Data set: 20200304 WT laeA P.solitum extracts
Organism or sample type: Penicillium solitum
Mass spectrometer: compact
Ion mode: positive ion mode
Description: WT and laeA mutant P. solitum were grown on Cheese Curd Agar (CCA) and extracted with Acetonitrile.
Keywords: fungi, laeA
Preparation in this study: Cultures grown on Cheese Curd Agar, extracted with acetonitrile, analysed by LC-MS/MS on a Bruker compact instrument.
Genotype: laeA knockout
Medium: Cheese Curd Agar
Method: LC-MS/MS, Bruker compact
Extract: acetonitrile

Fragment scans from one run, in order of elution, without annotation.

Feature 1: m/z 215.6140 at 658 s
Major, over 25%:
151.935; 149.939; 133.926; 131.929
Moderate, 5 to 25%:
198.032; 191.130; 190.999; 183.006; 180.103; 174.977; 173.158; 172.045; 165.957; 165.064; 164.029; 156.990; 156.915; 154.982; 146.105; 139.884; 138.989; 137.105; 136.981; 135.939; 135.926; 132.928; 127.984; 126.963; 124.967; 123.032; 121.040; 113.993; 109.094; 100.991; 95.084; 94.906

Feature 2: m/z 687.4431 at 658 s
Major, over 25%:
389.200; 371.188; 353.177
Moderate, 5 to 25%:
403.219; 391.194; 390.205; 388.201; 387.201; 373.214; 372.190; 370.191; 369.186; 326.188
Minor, up to 5%:
614.227; 555.955; 535.040; 479.202; 479.123; 473.190; 468.381; 463.138; 457.161; 449.880; 424.023; 385.202; 359.275; 355.190; 354.171; 341.019; 335.172; 245.050; 241.048; 231.038; 228.044; 211.073; 159.999

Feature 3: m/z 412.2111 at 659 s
Major, over 25%:
372.193; 371.187; 353.177; 351.168; 335.166
Moderate, 5 to 25%:
389.206; 388.208; 387.205; 385.198; 370.195; 369.178; 354.233; 354.211; 354.173; 352.176; 349.148; 341.167; 336.169; 335.212; 333.151; 324.166; 323.180; 255.136; 246.052; 245.045; 243.108; 237.099; 230.046; 229.048; 228.043; 227.045; 185.029; 183.040; 182.036; 181.032; 155.020

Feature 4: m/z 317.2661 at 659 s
Major, over 25%:
123.117; 119.085; 111.116; 109.102; 105.071; 95.088
Moderate, 5 to 25%:
300.099; 283.023; 248.963; 245.934; 244.088; 226.846; 225.051; 225.030; 209.144; 198.848; 195.942; 192.862; 187.127; 180.942; 175.144; 162.831; 161.134; 155.109; 149.137; 147.114; 141.128; 139.116; 138.138; 133.101; 121.098; 118.948; 111.081; 107.084; 98.100; 97.102

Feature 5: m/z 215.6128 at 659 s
Major, over 25%:
133.927; 131.929
Moderate, 5 to 25%:
178.023; 156.999; 156.016; 151.939; 149.940; 140.999; 135.924; 132.927; 131.977
Minor, up to 5%:
211.056; 193.981; 193.160; 181.964; 174.999; 172.962; 170.916; 167.076; 165.082; 160.998; 158.024; 152.988; 150.004; 136.971; 135.953; 134.933; 134.060; 131.000; 130.972; 126.970; 116.968; 113.967; 110.073; 109.057; 94.897

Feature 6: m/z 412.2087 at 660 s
Major, over 25%:
372.190; 371.189; 369.178; 354.181; 353.179; 351.168; 335.170
Moderate, 5 to 25%:
389.188; 385.191; 372.252; 372.133; 370.201; 352.172; 342.183; 341.182; 336.166; 329.041; 323.174; 282.073; 271.129; 247.057; 245.046; 230.040; 229.051; 228.043; 227.037; 215.121; 211.042; 202.999; 200.055; 185.004; 184.004; 182.034; 175.006; 128.961; 119.085

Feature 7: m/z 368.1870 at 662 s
Major, over 25%:
327.164; 325.151; 309.153; 307.134; 305.134
Moderate, 5 to 25%:
328.168; 326.162; 323.142; 310.161; 308.149; 304.123; 299.134; 281.127; 281.055; 279.130; 279.088; 271.122; 267.111; 257.095; 253.096; 225.838; 213.896; 211.030; 201.873; 199.019; 189.031; 181.051; 180.916; 174.984; 173.998; 172.985; 169.013; 159.016; 156.040; 139.007; 138.024

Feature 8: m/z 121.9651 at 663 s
Major, over 25%:
109.943; 99.950
Moderate, 5 to 25%:
119.955; 116.985; 113.961; 108.949; 107.951; 105.041; 104.009; 100.947; 95.051

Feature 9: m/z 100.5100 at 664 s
Major, over 25%:
98.985; 98.943; 98.006

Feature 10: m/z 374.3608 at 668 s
Major, over 25%:
374.361; 330.331; 150.112; 132.101
Moderate, 5 to 25%:
351.058; 331.316; 308.107; 305.011; 302.976; 298.314; 294.800; 291.101; 290.357; 284.818; 277.805; 272.851; 272.083; 264.910; 257.893; 242.066; 240.882; 233.248; 201.859; 198.110; 196.899; 190.869; 163.929; 160.998; 160.964; 135.003; 133.115; 124.943; 114.094; 113.963; 102.101; 95.050

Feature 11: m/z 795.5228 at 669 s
Major, over 25%:
760.507; 689.275; 660.566; 628.741; 588.034; 553.477; 544.406; 539.899; 537.546; 529.590; 502.127; 501.459; 480.720; 476.993; 475.859; 469.739; 456.521; 446.027; 431.049; 421.147; 412.734; 380.120; 374.413; 372.162; 370.189; 339.125; 336.800; 323.120; 316.918; 308.963; 272.865; 191.946; 177.123; 117.096; 106.947; 99.087

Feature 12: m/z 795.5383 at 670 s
Major, over 25%:
795.546
Moderate, 5 to 25%:
760.657; 719.126; 716.747; 700.764; 683.097; 675.150; 657.989; 639.342; 632.411; 627.219; 623.442; 618.988; 590.460; 578.120; 555.656; 550.879; 508.329; 489.694; 481.185; 477.275; 471.842; 465.126; 410.022; 353.971; 339.120; 292.961; 287.916; 275.062; 271.099; 259.080; 221.030; 136.123; 134.095; 113.061; 104.110

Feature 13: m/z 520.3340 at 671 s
Major, over 25%:
184.072; 104.108
Moderate, 5 to 25%:
502.333; 500.355; 493.841; 464.944; 402.821; 382.981; 381.760; 345.780; 345.385; 324.038; 317.214; 306.924; 300.064; 299.065; 298.352; 281.049; 258.115; 257.023; 254.890; 238.027; 236.881; 232.032; 225.129; 218.870; 195.100; 185.086; 185.073; 184.135; 151.116; 150.051; 149.045; 147.067; 144.049; 96.973

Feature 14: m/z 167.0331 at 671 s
Major, over 25%:
121.046; 120.085; 112.954; 103.055
Moderate, 5 to 25%:
159.037; 149.033; 144.997; 143.066; 141.986; 134.081; 130.963; 128.934; 126.980; 124.935; 122.054; 121.993; 121.088; 121.026; 118.963; 114.983; 113.962; 113.045; 110.032; 109.031; 108.039; 104.058; 100.951; 97.962; 97.077

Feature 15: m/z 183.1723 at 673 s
Major, over 25%:
113.964; 97.969
Moderate, 5 to 25%:
128.935; 127.975; 126.968; 118.943; 117.945; 116.970; 115.055; 114.948; 100.932; 100.894; 99.934; 98.972; 97.017; 96.972; 96.938; 96.047
Minor, up to 5%:
157.990; 142.935; 131.978; 128.971; 127.936; 124.956; 119.050; 117.071; 114.972; 112.961; 112.062; 109.039; 106.019; 102.947; 102.896; 99.966; 97.941; 95.975

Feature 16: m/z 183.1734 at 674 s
Major, over 25%:
97.969
Moderate, 5 to 25%:
131.972; 128.935; 126.968; 118.944; 117.979; 116.972; 113.964; 100.936; 99.933; 98.989; 98.953; 96.970; 96.937
Minor, up to 5%:
168.958; 162.994; 159.855; 150.063; 148.077; 138.989; 135.954; 132.976; 130.965; 129.003; 128.964; 127.999; 127.980; 127.940; 124.992; 112.965; 109.053; 103.891; 100.895; 98.934; 95.972; 95.087

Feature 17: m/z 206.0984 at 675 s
Major, over 25%:
188.002; 164.984; 146.974; 116.964
Moderate, 5 to 25%:
191.997; 189.011; 174.981; 171.908; 166.974; 162.988; 162.924; 160.985; 158.982; 157.988; 156.977; 155.993; 155.967; 155.013; 148.992; 145.977; 144.972; 138.964; 135.964; 134.975; 134.958; 134.932; 132.957; 126.135; 125.947; 125.016; 121.097; 113.976; 113.963; 97.968; 96.056; 95.087

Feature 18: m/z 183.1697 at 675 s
Major, over 25%:
97.969
Moderate, 5 to 25%:
128.935; 126.965; 118.942; 117.941; 116.975; 113.964; 100.933; 100.899; 99.934; 96.975
Minor, up to 5%:
144.989; 143.977; 141.932; 134.980; 132.957; 130.997; 129.062; 128.982; 127.978; 119.049; 118.905; 117.976; 117.967; 117.055; 115.956; 112.957; 107.047; 106.065; 102.953; 102.892; 101.948; 99.975; 98.964; 98.896; 95.975

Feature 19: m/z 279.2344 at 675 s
Major, over 25%:
149.024; 95.086
Moderate, 5 to 25%:
150.025; 123.117; 123.091; 123.081; 121.101; 121.031; 109.101; 107.086; 105.067; 98.096; 97.104; 97.068; 95.108
Minor, up to 5%:
240.813; 211.003; 181.002; 167.929; 147.116; 147.002; 145.104; 145.033; 137.131; 133.100; 131.980; 128.960; 124.116; 119.088; 119.050; 115.055; 110.107; 110.087; 109.064; 98.062; 96.086

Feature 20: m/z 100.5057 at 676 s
Major, over 25%:
98.985; 98.962; 96.952; 96.009

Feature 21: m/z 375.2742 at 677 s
Major, over 25%:
280.266
Moderate, 5 to 25%:
373.252; 322.274; 316.250; 298.292; 297.292; 288.250; 281.272; 272.095; 263.236; 252.297; 252.269; 245.225; 200.014; 197.134; 177.167; 174.996; 166.983; 165.168; 151.150; 142.157; 131.932; 125.096; 124.117; 123.119; 115.961; 109.105; 95.087
Minor, up to 5%:
333.268; 331.216; 321.829; 189.169; 151.113; 149.023; 119.099; 97.099

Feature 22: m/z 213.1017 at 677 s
Major, over 25%:
149.939; 131.930
Moderate, 5 to 25%:
182.917; 163.968; 151.936; 140.995; 140.938; 137.033; 135.113; 133.932; 130.986; 129.935; 120.977; 118.909; 116.969; 110.909; 108.913; 107.061; 102.012; 95.084
Minor, up to 5%:
197.064; 196.111; 166.972; 132.006; 130.076; 128.961; 122.929; 116.988; 112.968; 106.962; 106.044; 105.047; 101.993

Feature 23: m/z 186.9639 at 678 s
Major, over 25%:
126.967; 118.966; 116.972
Moderate, 5 to 25%:
183.029; 169.037; 151.025; 143.964; 138.986; 133.017; 132.979; 131.995; 130.990; 129.983; 128.962; 128.938; 127.973; 121.070; 120.965; 119.973; 118.942; 117.978; 115.060; 105.933; 102.933; 102.898; 101.961; 100.959; 100.931; 98.960; 97.971; 96.936
Minor, up to 5%:
130.940

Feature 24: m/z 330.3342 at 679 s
Major, over 25%:
330.332; 208.882; 190.869; 172.859
Moderate, 5 to 25%:
313.343; 312.336; 301.187; 237.887; 232.892; 227.879; 226.910; 226.891; 223.149; 206.877; 202.877; 200.892; 200.871; 199.882; 196.863; 195.020; 194.993; 194.871; 174.106; 172.952; 171.872; 168.000; 164.991; 153.089; 151.945; 137.060; 128.962; 118.942; 114.971; 107.099; 106.085; 102.112

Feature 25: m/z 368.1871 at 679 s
Major, over 25%:
327.163; 325.145; 310.156; 309.149; 308.156; 307.139
Moderate, 5 to 25%:
341.173; 328.161; 326.146; 325.186; 323.129; 308.190; 305.182; 305.130; 303.097; 281.150; 266.996; 250.091; 243.065; 238.062; 227.070; 225.046; 219.873; 215.047; 209.036; 203.051; 201.863; 200.876; 199.023; 197.027; 193.067; 187.008; 179.050; 141.955; 126.981; 95.086

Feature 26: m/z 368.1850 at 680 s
Major, over 25%:
327.164; 325.153; 310.163; 309.151; 307.137
Moderate, 5 to 25%:
341.173; 328.162; 326.146; 308.148; 306.129; 303.103; 302.961; 297.119; 285.006; 267.101; 264.867; 256.939; 255.078; 252.073; 227.035; 225.058; 218.125; 215.032; 201.887; 199.024; 195.016; 179.018; 167.955; 167.017; 165.035; 163.023; 151.019; 141.958; 123.126; 119.085; 109.098

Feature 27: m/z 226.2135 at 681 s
Major, over 25%:
127.975; 126.967; 116.973; 113.962; 97.970
Moderate, 5 to 25%:
211.008; 197.002; 195.983; 193.000; 176.980; 166.980; 160.844; 145.927; 141.960; 136.952; 134.960; 131.997; 129.067; 128.962; 128.936; 120.947; 118.943; 117.980; 115.983; 112.970; 107.006; 105.935; 102.951; 101.952; 100.935; 99.968; 99.910; 98.979; 98.952; 95.975; 95.089

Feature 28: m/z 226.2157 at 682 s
Major, over 25%:
127.978; 126.969; 118.943; 116.969; 113.962; 98.970; 97.969
Moderate, 5 to 25%:
190.998; 166.979; 165.075; 163.011; 157.002; 146.972; 141.957; 133.923; 129.974; 128.961; 128.936; 119.968; 117.982; 117.006; 115.958; 114.965; 114.947; 112.970; 112.938; 105.071; 101.951; 101.056; 100.936; 100.074; 99.966; 97.103; 97.066; 96.962; 96.936

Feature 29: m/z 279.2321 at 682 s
Major, over 25%:
149.025; 109.101; 107.085; 97.101; 95.084
Moderate, 5 to 25%:
248.987; 226.858; 207.027; 195.127; 182.987; 163.124; 163.010; 156.950; 154.919; 150.957; 139.114; 135.143; 133.106; 131.085; 129.103; 125.100; 123.115; 121.101; 119.087; 118.073; 114.140; 114.087; 113.022; 112.108; 111.081; 110.105; 107.111; 105.072; 97.065; 96.087; 95.052

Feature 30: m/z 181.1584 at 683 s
Major, over 25%:
113.964; 97.970
Moderate, 5 to 25%:
145.994; 131.973; 128.941; 118.946; 117.947; 115.979; 114.964; 114.949; 100.933; 99.934; 95.973
Minor, up to 5%:
172.891; 165.975; 156.978; 141.970; 136.024; 133.099; 130.976; 127.979; 122.949; 119.951; 116.959; 114.989; 109.023; 108.962; 107.980; 106.064; 98.972; 98.899; 96.974; 96.939; 95.083; 94.978; 94.946

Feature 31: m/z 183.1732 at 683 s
Major, over 25%:
97.968
Moderate, 5 to 25%:
176.076; 170.913; 131.980; 128.938; 127.978; 126.973; 118.943; 116.970; 114.949; 113.962; 109.100; 100.931; 99.969; 99.935; 98.967; 96.971; 96.941; 94.950
Minor, up to 5%:
180.911; 166.973; 151.986; 150.968; 145.987; 145.928; 129.061; 128.980; 127.964; 126.944; 125.964; 117.975; 113.979; 108.955; 106.074; 95.973; 95.083

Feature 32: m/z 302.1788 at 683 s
Major, over 25%:
291.127; 273.108; 255.107; 221.012; 164.984; 146.974
Moderate, 5 to 25%:
280.896; 274.119; 271.105; 268.098; 257.209; 256.109; 254.151; 251.120; 241.057; 239.019; 215.977; 195.989; 191.005; 188.999; 183.176; 176.983; 166.978; 163.993; 162.995; 150.995; 147.977; 145.977; 144.980; 139.019; 132.954; 128.965; 116.963; 115.112; 109.105; 95.089

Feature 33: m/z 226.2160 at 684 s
Major, over 25%:
164.984; 146.973; 128.963; 116.964; 113.963; 97.969
Moderate, 5 to 25%:
188.001; 175.978; 174.980; 166.982; 165.987; 157.988; 156.974; 145.960; 144.960; 139.978; 135.967; 134.972; 132.956; 131.974; 130.979; 129.963; 127.986; 127.969; 126.966; 118.965; 118.946; 117.960; 115.966; 114.967; 106.962; 102.947; 100.968; 100.929; 98.965; 95.089

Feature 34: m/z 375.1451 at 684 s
Major, over 25%:
358.250; 257.213; 192.979
Moderate, 5 to 25%:
360.247; 359.258; 347.147; 339.301; 330.139; 329.149; 322.291; 311.137; 291.138; 273.115; 272.132; 263.240; 258.210; 256.114; 255.105; 254.100; 245.228; 198.043; 194.981; 193.983; 191.973; 174.969; 164.986; 146.969; 145.965; 144.957
Minor, up to 5%:
373.256; 357.129; 318.233; 274.124; 190.980; 165.122; 148.988

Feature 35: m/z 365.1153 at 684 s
Major, over 25%:
182.950
Moderate, 5 to 25%:
343.158; 327.159; 325.172; 325.144; 323.131; 309.143; 200.972; 184.946; 183.950; 181.954; 174.979; 167.037; 167.014; 164.984; 164.943; 156.962; 146.984; 138.928; 135.947; 134.932; 122.911; 120.914; 95.084
Minor, up to 5%:
326.146; 307.134; 305.105; 300.195; 297.306; 255.097; 205.044; 193.067; 180.021; 163.047; 125.925; 103.076

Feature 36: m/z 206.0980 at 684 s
Major, over 25%:
188.001; 164.984; 146.974; 116.963
Moderate, 5 to 25%:
178.999; 174.986; 163.984; 157.987; 145.976; 144.955; 139.979; 134.971; 128.963; 126.967; 117.966; 115.963; 113.963; 102.948; 100.967; 98.955; 97.970; 95.085
Minor, up to 5%:
186.007; 175.981; 166.988; 165.987; 162.992; 158.985; 156.972; 155.976; 150.968; 148.968; 131.975; 114.968; 112.971; 111.968

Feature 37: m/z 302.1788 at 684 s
Major, over 25%:
291.126; 273.113; 255.104; 164.984; 146.974; 95.087
Moderate, 5 to 25%:
292.123; 274.115; 271.096; 257.211; 256.104; 254.103; 253.098; 239.030; 238.025; 221.008; 190.999; 184.180; 183.176; 174.982; 172.988; 165.985; 163.986; 158.994; 156.969; 148.976; 147.975; 144.977; 128.962; 116.964; 109.100
Minor, up to 5%:
272.116; 209.006; 178.997; 173.007; 160.988

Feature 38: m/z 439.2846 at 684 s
Major, over 25%:
347.152; 257.211; 183.173; 95.086
Moderate, 5 to 25%:
437.201; 423.194; 422.195; 421.191; 405.178; 404.181; 403.179; 349.155; 348.161; 346.155; 345.153; 331.145; 330.138; 329.141; 317.136; 309.137; 302.180; 291.121; 273.115; 258.212; 255.106; 241.020; 239.019; 221.013; 201.184; 184.178; 146.973; 123.116; 109.101; 99.117
Minor, up to 5%:
361.163; 303.176

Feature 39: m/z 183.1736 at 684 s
Major, over 25%:
97.970
Moderate, 5 to 25%:
150.969; 136.947; 131.970; 131.006; 128.935; 126.963; 118.943; 117.980; 116.974; 114.970; 113.965; 100.892; 99.932; 98.969; 97.942; 96.971
Minor, up to 5%:
163.983; 161.998; 155.077; 145.897; 140.948; 128.974; 128.057; 126.947; 122.001; 117.953; 115.968; 114.945; 111.968; 108.964; 108.047; 107.056; 103.052; 100.930; 99.984

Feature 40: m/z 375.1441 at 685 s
Major, over 25%:
280.266; 192.978; 174.977; 164.985; 148.989; 146.975
Moderate, 5 to 25%:
291.156; 291.127; 281.259; 274.117; 273.113; 271.096; 269.079; 257.208; 255.109; 253.090; 252.269; 193.987; 191.978; 183.177; 165.992; 163.987; 162.990; 160.953; 156.971; 147.975; 145.970; 144.977; 144.958; 127.989; 121.101; 116.962; 115.957; 113.979; 109.103; 95.085
